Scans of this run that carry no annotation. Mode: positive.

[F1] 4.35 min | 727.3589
<masses>70.0260 116.0390 183.1266 184.1289 211.1239 212.1275 229.1364 261.0597 279.0710 307.0710 308.0707 326.1957 327.1992 374.1525 375.1549 376.1580 402.1480 403.1511 499.2041 500.2072</masses>
<heights>2 8 38 4 42 7 7 2 3 10 2 23 4 100 25 3 38 11 7 3</heights>

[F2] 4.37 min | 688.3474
<masses>70.0265 116.0396 183.1267 184.1298 211.1242 212.1276 229.1359 250.0457 268.0568 269.0596 279.0729 326.1950 327.1990 335.1394 336.1423 337.1466 363.1354 364.1387 460.1928 461.1984</masses>
<heights>6 12 64 7 50 6 7 8 36 6 2 18 4 100 21 3 57 13 10 3</heights>

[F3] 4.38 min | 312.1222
<masses>140.0217 167.0358 168.0392 181.0527 185.0484 186.0518 194.0496 195.0339 213.0460 214.0497 248.1016 249.1022 266.1132 267.1161 312.1217</masses>
<heights>4 60 7 5 100 11 3 9 25 4 17 3 55 7 3</heights>

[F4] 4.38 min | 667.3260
<masses>185.0488 213.0457 229.1377 264.0976 265.1009 292.0945 293.0975 295.1514 360.1809 473.2705</masses>
<heights>4 5 2 100 17 96 18 3 2 6</heights>

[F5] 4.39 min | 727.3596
<masses>116.0392 183.1260 184.1307 211.1241 212.1274 229.1384 261.0627 279.0753 289.0589 307.0691 308.0742 326.1960 327.1967 374.1523 375.1544 376.1567 402.1487 403.1506 499.2022 500.2104</masses>
<heights>7 42 5 43 6 8 2 2 3 12 2 23 4 100 25 3 40 12 9 2</heights>

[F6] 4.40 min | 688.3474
<masses>70.0265 116.0394 183.1265 184.1293 211.1241 212.1272 229.1366 250.0447 268.0566 269.0595 279.0728 326.1956 327.1981 335.1392 336.1429 337.1443 363.1356 364.1387 460.1925 461.1946 579.2754</masses>
<heights>5 12 62 7 48 6 9 7 38 5 2 17 4 100 20 3 55 12 10 3 5</heights>

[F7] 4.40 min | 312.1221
<masses>140.0224 167.0358 168.0389 181.0523 185.0486 186.0517 194.0481 195.0329 213.0459 214.0486 248.1006 249.1029 266.1129 267.1161 312.1198</masses>
<heights>4 55 8 4 100 13 3 9 26 3 15 3 51 7 2</heights>

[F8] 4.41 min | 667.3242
<masses>70.0261 213.0464 217.1155 229.1364 245.1115 264.0978 265.1010 292.0940 293.0976 295.1519 314.1734 360.1832 376.2125 392.2096 473.2706 474.2726</masses>
<heights>3 6 2 3 3 100 19 87 17 12 2 3 6 2 18 2</heights>

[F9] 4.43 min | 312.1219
<masses>140.0213 167.0358 168.0394 181.0516 185.0483 186.0521 194.0510 195.0328 213.0459 214.0495 248.1006 249.1027 266.1132 267.1152</masses>
<heights>5 66 7 5 100 13 4 9 24 3 17 3 48 5</heights>

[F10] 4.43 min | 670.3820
<masses>70.0263 120.0505 126.0247 170.0955 195.0906 217.1137 229.1366 244.1131 245.1105 263.1248 264.0977 265.1003 279.1577 280.1591 292.0935 293.0974 295.1513 296.1548 299.2455 314.1719 342.1731 360.1803 376.2150 377.2150 392.2104 393.2114 473.2711 474.2747</masses>
<heights>17 7 3 5 6 16 11 4 19 5 40 8 11 4 27 6 75 14 4 11 8 12 24 8 16 5 100 31</heights>

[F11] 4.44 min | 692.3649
<masses>70.0267 120.0485 130.9728 150.9819 183.1253 211.1260 212.1256 217.1188 221.1115 229.1361 244.1153 335.1396 336.1464 364.1369 376.2166 382.1658 432.2080 433.2129 473.2724 474.2737 495.2505 496.2572 533.2802 579.2776 580.2787 581.2865 689.4227 692.3627</masses>
<heights>4 3 2 2 5 3 2 2 4 9 3 2 3 2 5 7 13 4 17 6 11 3 4 57 20 4 2 100</heights>

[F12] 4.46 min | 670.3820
<masses>70.0274 120.0493 167.0929 183.1257 195.0893 211.1249 212.0832 217.1141 229.1364 244.1120 245.1103 264.1012 279.1546 292.0952 295.1515 296.1537 299.2439 314.1738 315.1737 326.1976 342.1733 360.1819 376.2156 377.2173 392.2101 393.2147 473.2715 474.2742</masses>
<heights>13 7 5 7 5 9 6 12 15 11 16 6 12 8 54 10 8 10 10 6 10 13 22 8 9 6 100 30</heights>

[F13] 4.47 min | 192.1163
<masses>77.0013 79.0176 91.0175 98.0265 103.0213 105.0371 106.0400 107.0158 121.0548 134.0311 135.0142 149.0791 150.0290 151.0367 152.0399 166.0588 179.0707</masses>
<heights>4 14 5 3 18 100 9 7 4 17 4 4 14 31 3 4 6</heights>

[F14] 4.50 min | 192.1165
<masses>77.0009 79.0189 103.0204 105.0373 106.0428 107.0173 134.0319 135.0153 150.0268 151.0365 166.0642</masses>
<heights>7 7 19 100 7 7 10 8 3 11 3</heights>

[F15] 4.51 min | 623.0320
<masses>269.9223 287.9330 289.9302 290.9154 291.9257 329.9479 331.9425 333.9410 351.9504 353.9460 373.9549 393.9632 395.9592 413.9693 415.9668 455.9819 457.9789 475.9891 477.9846 478.9803 540.0039 541.0049 558.0153 623.0323</masses>
<heights>5 4 8 4 4 5 12 4 9 4 4 22 4 14 12 19 6 22 38 4 100 10 33 84</heights>

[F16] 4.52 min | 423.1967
<masses>70.0274 82.9438 86.0594 100.9575 112.9570 130.9727 148.9846 152.9788 166.9992 167.0374 185.0482 186.0502 195.0326 211.1256 212.0617 213.0459 214.0493 228.9562 262.1197 280.1300 281.1331 308.1257 329.9482 351.9550 373.9497 413.9652 421.2460</masses>
<heights>4 2 3 3 2 23 18 2 7 10 20 3 5 2 3 18 2 2 2 100 17 8 3 3 3 3 3</heights>

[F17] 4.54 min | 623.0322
<masses>125.9624 269.9237 287.9338 289.9293 290.9143 291.9258 329.9469 331.9434 333.9371 351.9501 353.9472 373.9543 393.9628 395.9584 413.9698 415.9654 455.9821 457.9777 475.9893 477.9845 540.0034 541.0065 558.0157 623.0317</masses>
<heights>4 5 5 9 4 5 5 12 4 9 5 5 21 5 14 13 19 7 24 39 100 9 30 85</heights>

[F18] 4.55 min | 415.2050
<masses>91.0196 104.0295 107.0533 119.0549 120.0581 133.0366 135.0518</masses>
<heights>5 2 9 100 16 3 15</heights>

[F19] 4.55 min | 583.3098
<masses>70.0255 116.0395 119.0551 183.1258 211.1243 229.1365 273.0910 326.1983 437.1878 438.1899 439.1920 459.2235 487.2160 488.2180 489.1317 515.2100</masses>
<heights>2 13 3 8 5 2 2 4 100 22 3 3 6 3 3 7</heights>

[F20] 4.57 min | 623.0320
<masses>269.9219 289.9304 331.9425 333.9388 351.9505 353.9450 373.9550 393.9636 395.9581 413.9691 415.9666 455.9820 457.9796 475.9902 477.9847 478.9836 540.0034 541.0048 558.0141 623.0320</masses>
<heights>6 8 11 4 9 6 5 23 5 15 14 21 7 23 40 5 100 10 37 96</heights>

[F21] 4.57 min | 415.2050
<masses>91.0192 107.0537 117.0397 119.0550 120.0579 133.0364 135.0521 136.0561</masses>
<heights>5 10 3 100 13 5 12 3</heights>

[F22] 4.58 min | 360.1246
<masses>120.0489 130.9727 140.0210 167.0357 168.0395 169.0514 185.0484 186.0511 194.0531 195.0332 213.0459 214.0496 223.0544 285.1257 296.1051 297.1113 303.1368 314.1165 315.1184 360.1258</masses>
<heights>3 3 2 53 7 5 100 11 2 9 27 7 3 3 8 2 4 44 9 5</heights>

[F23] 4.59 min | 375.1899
<masses>126.9921 138.9930 154.9907 179.0293 194.0544 195.0625 211.0585 212.0633 287.0956 302.1197 319.1247 320.1274 343.1624 344.1659 345.1627 358.1864 359.1898 360.1886 375.1898</masses>
<heights>3 3 5 10 3 5 21 4 4 7 13 3 74 21 5 100 29 7 99</heights>

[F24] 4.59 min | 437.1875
<masses>105.0377 110.0403 183.1248 229.1367 280.1331 303.1072 304.1126 375.1886 397.1726 398.1767 399.1726 415.1828 416.1893 417.1849 435.2653 437.1875</masses>
<heights>1 1 1 1 1 3 1 1 27 7 2 6 1 1 2 100</heights>

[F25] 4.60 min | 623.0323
<masses>125.9623 287.9323 289.9304 290.9137 331.9435 351.9495 352.9354 353.9473 391.9680 393.9629 395.9596 413.9711 415.9657 455.9826 457.9796 475.9890 477.9851 478.9814 540.0038 541.0056 558.0156 623.0317</masses>
<heights>4 4 7 5 15 9 4 6 4 22 4 14 14 20 6 25 39 4 100 9 33 92</heights>

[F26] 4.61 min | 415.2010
<masses>84.0466 91.0199 107.0535 108.0574 110.0380 116.0403 119.0556 120.0576 129.0723 130.9718 135.0520 150.9831 166.9995 199.0775 221.0769 254.1347 277.0803 285.1207 303.1353 358.1870 371.2059</masses>
<heights>4 7 14 5 5 5 100 8 5 5 17 4 9 5 5 4 4 7 6 6 5</heights>

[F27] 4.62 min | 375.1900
<masses>126.9927 130.9729 154.9906 179.0300 195.0622 211.0587 212.0637 287.0980 302.1193 315.1303 319.1245 320.1271 343.1622 344.1660 345.1643 358.1866 359.1898 360.1870 375.1900</masses>
<heights>2 2 6 7 3 18 4 3 8 2 11 3 57 14 3 92 28 7 100</heights>

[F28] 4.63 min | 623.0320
<masses>287.9340 289.9291 290.9128 329.9477 331.9429 333.9383 351.9509 353.9458 373.9541 393.9625 395.9570 413.9695 415.9641 455.9818 457.9758 475.9892 477.9845 478.9839 540.0036 541.0061 558.0150 623.0314</masses>
<heights>5 6 4 4 12 4 10 4 6 22 5 14 14 19 6 21 39 4 100 11 32 84</heights>

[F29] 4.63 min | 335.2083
<masses>130.9723 136.0483 145.0748 148.9856 229.0589 294.2303 333.1959 335.2083</masses>
<heights>5 4 4 7 4 3 4 100</heights>

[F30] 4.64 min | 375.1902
<masses>120.0523 126.9906 130.9729 148.9857 149.0697 154.9899 179.0297 194.0508 195.0623 211.0578 212.0658 223.0296 287.0957 302.1208 303.1284 315.1254 319.1243 320.1288 343.1617 344.1659 345.1593 358.1872 359.1895 360.1883 375.1893</masses>
<heights>3 2 6 7 2 5 12 2 6 14 3 2 4 7 2 3 15 3 76 18 5 100 30 6 89</heights>

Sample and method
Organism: Staphylococcus sp.
Instrument: impact HD
Study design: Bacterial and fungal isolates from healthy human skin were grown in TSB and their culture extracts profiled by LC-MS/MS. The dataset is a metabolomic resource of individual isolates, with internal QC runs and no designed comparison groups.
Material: culture extract of skin isolate
Setting: human skin isolate
Medium: TSB
Extract: SPE HLB, 100% MeOH elution
Dataset: Human Skin Microbiome Isolates
Tags: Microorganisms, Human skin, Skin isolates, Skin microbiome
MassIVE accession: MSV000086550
